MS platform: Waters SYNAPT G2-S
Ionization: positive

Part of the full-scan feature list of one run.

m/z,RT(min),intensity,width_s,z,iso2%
285.155,6.05,4.6e3,6,1,-
200.011,6.05,3.0e3,5,-,-
325.088,6.07,3.0e3,8,1,15
240.095,6.08,3.1e3,6,1,-
271.139,6.15,3.9e4,5,-,-
261.122,6.22,2.9e3,6,-,-
124.087,6.32,5.3e3,19,1,-
170.092,6.32,5.1e3,18,1,-
162.112,6.34,3.7e5,20,1,-
103.039,6.34,1.9e4,21,-,-
102.091,6.34,4.9e3,20,1,-
132.077,6.37,1.1e5,16,1,-
447.091,6.37,6.1e3,11,1,-
263.146,6.37,3.2e3,6,1,-
290.149,6.48,3.9e3,7,1,-
168.051,6.50,8.2e3,8,1,-
189.087,6.50,3.2e3,6,1,-
144.101,6.52,4.0e3,10,1,-
192.101,6.55,3.3e4,7,1,-
194.117,6.55,5.2e3,8,1,-
164.070,6.55,3.5e3,7,1,-
297.144,6.57,1.4e6,7,1,1
253.154,6.57,1.5e4,7,1,-
255.133,6.57,1.0e4,7,1,-
210.112,6.57,9.0e3,7,1,-
126.055,6.57,3.8e3,11,1,-
279.133,6.57,3.4e3,10,1,-
447.091,6.59,1.4e4,5,1,3
271.060,6.59,4.3e3,6,1,-
118.061,6.59,3.6e3,13,-,-
146.092,6.64,7.0e4,6,1,1
128.082,6.64,4.0e3,6,1,-
104.070,6.64,3.0e3,6,-,-
241.154,6.66,7.1e3,31,-,-
129.065,6.66,5.3e3,8,1,-
592.295,6.67,3.8e3,5,1,-
176.103,6.71,1.1e4,7,1,-
226.107,6.72,3.2e4,7,1,1
156.102,6.72,3.4e3,8,1,-
229.154,6.75,1.3e5,11,1,-
365.104,6.75,3.0e4,16,1,3
381.078,6.75,1.6e4,17,1,12
145.049,6.75,3.0e3,13,-,-
270.064,6.77,5.6e3,7,1,-
289.175,6.79,3.0e3,7,1,-
301.150,6.84,1.3e4,5,1,6
284.171,6.84,8.2e3,7,1,-
338.086,6.84,4.7e3,5,1,-
295.128,6.86,9.7e3,6,1,-
313.139,6.87,6.6e3,6,1,4
231.170,6.89,3.7e4,6,1,1
154.050,6.89,3.4e3,5,-,-
160.108,6.91,8.9e3,15,1,-
335.072,6.91,3.3e3,5,-,-
410.103,6.91,3.2e3,5,1,-
217.129,6.92,6.8e4,15,1,1
448.059,6.92,4.3e3,5,1,19
200.102,6.92,4.1e3,16,1,-
432.085,6.92,3.1e3,5,1,-
158.081,6.94,3.5e3,17,-,-
127.050,6.96,8.5e3,7,1,-
259.092,6.98,6.2e3,7,1,-
171.113,6.98,4.3e3,16,1,-
146.117,6.99,2.3e4,8,1,2
203.139,7.04,6.7e3,13,1,-
130.086,7.04,4.1e3,17,1,-
526.175,7.04,3.1e3,6,1,-
288.227,7.06,7.9e3,12,1,-
176.128,7.07,9.3e3,6,1,-
169.061,7.07,6.5e3,10,1,-
130.050,7.07,3.5e3,9,-,-
160.133,7.16,1.6e5,8,1,1
101.060,7.16,1.4e4,10,1,-
350.101,7.16,4.1e3,22,-,-
170.092,7.18,2.2e4,16,1,-
340.186,7.18,5.7e3,9,1,-
407.183,7.19,3.4e3,6,1,-
294.144,7.21,1.3e4,5,1,-
281.149,7.21,1.2e4,9,1,3
252.143,7.21,4.4e3,6,-,-
326.170,7.21,3.2e3,6,1,-
168.065,7.21,3.1e3,7,-,-
311.160,7.23,5.3e3,7,1,-
296.160,7.23,3.6e3,7,1,-
259.165,7.24,5.5e3,7,1,-
325.112,7.24,3.2e3,19,-,-
217.154,7.26,3.4e4,10,1,1
258.110,7.32,1.8e4,11,1,2
104.107,7.32,7.6e3,11,1,-
533.258,7.32,4.2e3,7,1,-
168.065,7.38,3.1e3,4,1,-
189.123,7.39,1.0e4,6,1,-
168.076,7.39,8.4e3,8,1,-
129.102,7.39,4.0e3,6,1,-
281.149,7.41,1.1e4,7,1,3
274.092,7.41,3.6e3,19,-,-
311.159,7.43,4.8e3,6,1,-
316.175,7.43,3.4e3,6,1,-
679.384,7.43,3.1e3,6,2,-
342.154,7.44,8.0e3,7,1,-
267.133,7.50,2.2e6,11,1,1
172.096,7.50,7.1e3,19,1,-
130.086,7.50,6.8e3,20,1,-
223.144,7.50,5.2e3,19,1,-
126.091,7.50,4.7e3,19,-,-
225.123,7.50,3.6e3,19,1,-
365.104,7.58,2.0e4,17,1,4
381.078,7.58,1.4e4,9,1,8
318.190,7.58,1.4e4,5,1,-
266.159,7.58,6.7e3,19,-,-
353.133,7.58,4.5e3,6,1,-
296.160,7.61,3.1e3,6,1,-
297.144,7.63,1.1e5,27,1,-
182.081,7.66,5.6e4,6,1,-
229.118,7.66,3.2e4,16,1,2
132.065,7.66,3.6e3,15,-,-
357.165,7.66,3.1e3,6,1,-
361.171,7.68,4.0e3,19,1,9
262.128,7.70,6.5e3,8,1,-
679.384,7.71,4.6e3,5,2,-
196.096,7.73,2.6e4,5,1,-
289.150,7.73,1.4e4,6,-,-
261.144,7.73,2.9e3,7,-,-
156.101,7.76,6.4e3,11,1,-
304.174,7.78,3.2e4,6,1,2
226.107,7.78,7.4e3,83,1,-
218.113,7.78,4.8e3,6,-,-
422.143,7.80,9.4e3,6,1,6
392.133,7.83,3.2e4,5,1,3
334.185,7.83,7.1e3,6,-,-
382.076,7.90,2.7e4,5,-,-
283.041,7.90,5.4e3,6,1,14
422.194,7.93,3.5e3,5,1,-
256.081,7.95,5.7e3,6,-,-
328.138,7.96,4.9e3,7,1,-
266.123,7.98,4.5e3,17,-,-
334.185,8.00,6.1e3,6,1,-
382.076,8.05,3.9e4,6,1,3
206.044,8.05,1.8e4,6,1,-
241.129,8.07,2.0e4,6,1,-
305.076,8.07,4.2e3,5,-,-
189.087,8.07,3.5e3,29,-,-
343.160,8.07,3.4e3,20,1,-
248.112,8.10,2.5e4,17,1,-
286.139,8.10,1.7e4,18,1,-
256.081,8.10,7.1e3,6,1,-
332.169,8.11,4.8e3,6,-,-
314.123,8.15,1.5e4,8,1,3
138.091,8.15,4.3e3,9,1,-
121.065,8.15,4.1e3,10,1,-
255.064,8.15,3.1e3,5,-,-
437.238,8.16,4.6e3,7,1,-
290.159,8.18,5.9e4,6,1,2
212.053,8.18,7.5e3,5,1,-
130.050,8.18,6.5e3,6,1,-
231.097,8.18,4.1e3,20,1,-
413.238,8.18,3.9e3,6,1,-
255.134,8.22,1.1e5,12,1,1
210.112,8.22,9.6e3,12,1,-
192.101,8.22,3.3e3,13,1,-
162.112,8.23,3.6e3,5,1,-
241.048,8.23,3.0e3,5,-,-
319.160,8.27,3.3e3,5,1,11
356.133,8.28,7.5e3,7,1,-
284.043,8.30,1.9e4,5,1,6
266.033,8.30,8.7e3,5,1,6
302.054,8.30,6.1e3,5,1,-
227.113,8.30,5.7e3,8,1,-
271.060,8.30,3.6e3,5,1,-
210.087,8.30,2.9e3,7,1,-
175.071,8.32,1.4e4,6,-,-
276.144,8.34,9.5e4,6,1,2
262.128,8.34,3.5e4,6,1,-
157.061,8.34,5.5e3,7,1,-
252.072,8.34,3.0e3,6,-,-
259.140,8.36,4.7e3,16,1,-
267.133,8.38,2.4e4,6,1,-
334.185,8.40,4.4e3,7,1,-
176.066,8.47,8.7e3,5,-,-
252.072,8.48,4.3e3,5,-,-
259.128,8.50,1.7e4,6,1,-
213.123,8.50,8.2e3,6,1,-
178.071,8.50,5.7e3,6,1,-
114.055,8.50,4.3e3,6,-,-
365.173,8.52,3.7e4,7,1,4
160.060,8.52,3.5e3,6,1,-
453.124,8.54,2.6e4,7,1,5
303.154,8.54,6.3e3,5,-,-
277.093,8.57,4.2e3,7,1,-
306.154,8.59,1.0e4,6,1,-
245.113,8.59,6.4e3,6,-,-
183.065,8.59,4.0e3,5,1,-
165.054,8.59,3.4e3,5,-,-
313.139,8.60,3.7e3,17,-,-
473.176,8.60,3.2e3,6,1,-
467.249,8.63,6.8e4,5,1,3
351.158,8.63,8.0e3,9,1,8
623.123,8.63,2.9e3,5,1,-
472.191,8.65,3.5e3,12,1,-
375.053,8.67,3.8e3,12,1,-
453.233,8.67,3.6e3,4,1,-
177.039,8.68,5.4e3,12,1,-
384.114,8.68,5.0e3,4,1,-
205.082,8.68,3.8e3,6,1,-
391.026,8.68,3.2e3,7,-,-
254.102,8.70,4.0e3,40,-,-
298.052,8.72,9.9e3,5,1,9
245.113,8.72,7.1e3,5,1,-
350.180,8.72,4.1e3,5,-,-
212.055,8.72,3.0e3,4,-,-
261.144,8.75,3.9e4,5,1,-
283.128,8.77,3.9e3,15,1,-
473.175,8.80,1.4e4,4,1,3
116.070,8.86,6.7e3,15,-,-
172.108,8.86,6.3e3,14,1,-
151.983,8.87,3.3e3,7,-,-
241.031,8.90,9.7e3,14,1,13
191.066,8.92,6.8e3,6,1,-
271.103,8.92,5.3e3,7,1,4
145.061,8.92,4.6e3,6,1,-
543.131,8.94,4.5e3,14,1,11
695.234,8.94,3.3e3,6,1,-
332.156,8.94,3.2e3,9,1,-
203.150,8.95,1.6e5,12,1,1
158.129,8.95,7.5e3,12,1,-
527.157,8.95,5.6e3,14,1,-
325.112,8.95,4.6e3,16,1,7
309.165,8.95,4.5e3,18,-,-
291.155,8.97,3.2e3,19,1,-
248.113,8.99,4.5e3,4,-,-
707.995,9.06,1.7e4,8,1,25
593.002,9.06,1.2e4,10,1,20
822.989,9.06,1.1e4,8,1,32
248.021,9.06,7.0e3,8,-,-
478.008,9.06,6.8e3,8,1,20
363.015,9.06,5.4e3,8,1,14
535.504,9.06,4.1e3,8,1,11
650.498,9.06,4.0e3,8,1,21
765.492,9.06,3.8e3,7,1,28
332.156,9.07,3.9e3,5,-,-
399.144,9.22,4.1e3,14,1,-
250.093,9.26,4.8e3,13,1,-
225.123,9.38,1.2e5,8,1,1
130.086,9.38,4.3e4,8,1,-
223.074,9.38,5.4e3,8,1,7
319.161,9.38,5.3e3,12,-,-
134.027,9.38,4.5e3,8,-,-
333.140,9.39,3.2e4,5,1,3
268.165,9.39,3.9e3,7,1,-
412.123,9.39,3.7e3,5,1,-
353.112,9.41,5.2e3,5,1,-
254.102,9.44,4.9e3,37,1,-
247.140,9.46,4.8e3,6,1,-
219.134,9.51,5.8e3,7,1,-
309.165,9.52,1.2e4,13,1,4
291.154,9.52,8.1e3,13,1,-
226.107,9.59,8.0e3,50,1,-
152.056,9.61,4.0e3,5,-,-
180.088,9.64,4.2e3,4,1,-
297.144,9.66,1.3e5,35,1,-
289.048,9.68,3.0e3,7,1,-
262.139,9.71,1.2e4,7,1,2
837.297,9.71,6.2e3,6,1,12
348.140,9.72,5.0e3,5,1,-
186.022,9.76,4.4e3,16,-,-
526.126,9.76,3.3e3,8,-,-
250.038,9.78,3.0e3,16,-,-
469.104,9.81,1.9e4,4,1,-
758.220,9.83,3.5e3,68,-,-
684.201,9.83,3.4e3,215,-,-
205.118,9.88,3.4e3,6,1,-
469.105,9.90,2.4e4,4,1,11
242.161,9.93,6.5e3,10,1,-
175.119,9.95,1.5e4,14,1,-
114.066,9.98,7.8e3,8,-,-
260.171,9.98,6.5e3,9,1,-
423.007,10.05,5.3e4,5,1,3
615.033,10.05,1.8e4,5,1,6
404.996,10.05,1.1e4,5,1,-
520.983,10.05,4.1e3,4,-,-
230.981,10.05,3.8e3,7,-,-
215.016,10.06,6.1e3,11,-,-
444.980,10.08,7.7e3,18,1,21
637.002,10.08,6.2e3,14,1,21
829.030,10.08,5.0e3,9,1,24
426.002,10.08,3.3e3,8,2,-
407.029,10.10,1.5e5,15,-,-
409.029,10.10,2.1e4,15,-,-
390.021,10.10,1.1e4,15,-,-
391.018,10.10,7.9e3,16,-,-
408.031,10.15,3.1e4,15,-,-
301.040,10.15,1.3e4,16,1,18
345.029,10.15,5.2e3,16,1,-
410.032,10.15,3.1e3,16,1,-
389.019,10.17,4.8e4,15,-,-
813.052,10.17,2.0e4,12,1,40
371.008,10.17,1.1e4,15,1,20
525.011,10.17,6.6e3,8,2,-
239.040,10.17,4.1e3,16,-,-
418.014,10.17,3.8e3,10,2,-
275.024,10.18,6.9e4,17,1,15
428.999,10.18,6.4e4,13,1,32
621.025,10.18,6.2e4,10,1,33
642.994,10.18,2.2e4,10,-,-
835.022,10.18,1.7e4,9,1,67
643.996,10.18,1.6e4,8,-,-
644.994,10.18,1.3e4,11,1,15
213.024,10.18,8.9e3,18,1,6
633.009,10.18,6.8e3,7,2,-
526.011,10.18,6.7e3,7,2,-
429.499,10.18,6.5e3,9,-,-
536.996,10.18,6.2e3,8,2,-
166.035,10.18,6.2e3,18,-,-
150.040,10.18,5.5e3,19,1,18
535.996,10.18,5.0e3,8,2,-
632.009,10.18,5.0e3,8,2,-
644.495,10.18,4.7e3,6,1,-
838.023,10.18,4.6e3,9,1,-
431.999,10.18,4.4e3,13,-,-
430.499,10.18,4.2e3,10,1,-
643.495,10.18,3.8e3,6,-,-
410.988,10.18,3.6e3,14,1,37
322.001,10.18,3.5e3,11,2,-
185.029,10.20,5.6e3,18,-,-
169.034,10.20,5.6e3,18,-,-
740.972,10.20,3.3e3,19,1,69
357.015,10.20,2.9e3,15,-,-
124.024,10.22,1.4e4,23,-,-
526.975,10.22,9.1e3,21,1,31
171.014,10.25,1.0e4,19,1,-
256.030,10.25,1.0e4,17,1,15
194.030,10.25,6.7e3,17,-,-
737.157,10.26,6.5e3,10,1,40
331.134,10.26,5.2e3,9,1,16
715.186,10.26,4.2e3,9,1,28
309.165,10.28,1.0e5,9,1,2
273.144,10.28,2.3e4,9,1,-
225.123,10.28,2.3e4,9,1,-
291.154,10.28,2.2e4,9,1,2
130.086,10.28,1.4e4,19,1,-
523.160,10.28,1.1e4,9,1,23
128.070,10.28,5.2e3,9,1,-
189.159,10.30,3.3e4,17,1,-
141.039,10.30,3.1e3,17,-,-
125.025,10.30,3.0e3,19,-,-
296.994,10.31,7.7e3,17,1,-
143.030,10.35,3.7e3,19,-,-
312.979,10.38,8.4e3,24,1,-
319.161,10.47,5.6e3,12,1,-
684.253,10.62,2.6e4,11,1,6
505.175,10.62,1.9e4,11,1,-
325.112,10.62,1.3e4,12,1,3
689.208,10.62,9.1e3,13,1,7
705.182,10.62,8.4e3,12,1,16
487.164,10.62,8.1e3,12,1,5
163.060,10.62,3.9e3,12,1,-
243.170,10.75,7.6e3,19,1,-
151.625,10.78,4.7e4,16,2,-
246.181,10.78,9.2e3,8,1,-
302.243,10.78,4.2e3,19,-,-
357.249,10.89,7.5e3,17,1,-
130.086,10.90,7.1e3,19,-,-
175.144,10.92,1.7e4,18,1,1
712.377,11.05,3.9e3,5,2,-
471.217,11.37,5.0e3,13,1,-
627.198,11.79,3.6e3,9,1,6
297.144,11.87,8.4e4,109,-,-
360.361,11.87,2.5e4,131,1,-
304.299,11.91,7.1e3,131,-,-
226.107,11.91,4.4e3,113,-,-
299.109,11.91,3.4e3,44,-,-
298.147,11.93,1.2e4,111,1,-
332.330,11.94,6.3e4,131,1,3
188.175,13.00,3.9e3,34,-,-
297.144,13.84,2.7e4,20,1,2
758.220,14.01,2.4e4,16,1,54
832.239,14.07,2.7e4,16,1,65
514.533,14.19,1.1e4,24,1,8
550.627,14.73,1.1e4,43,-,-
551.630,14.78,4.3e3,46,-,-
687.199,15.69,3.6e3,211,-,-
834.237,15.82,5.3e3,167,-,-
610.182,16.42,1.2e4,228,-,-
686.199,16.58,7.8e3,231,-,-
611.182,16.61,6.6e3,230,-,-
612.180,16.66,4.9e3,218,-,-
142.035,18.24,6.1e3,149,-,-
705.130,18.26,3.0e3,105,-,-
143.030,18.62,3.5e3,103,-,-
225.009,19.13,4.7e3,99,-,-
124.024,19.14,1.0e4,135,-,-
256.964,19.20,4.0e3,144,-,-
240.987,19.26,8.4e3,109,-,-
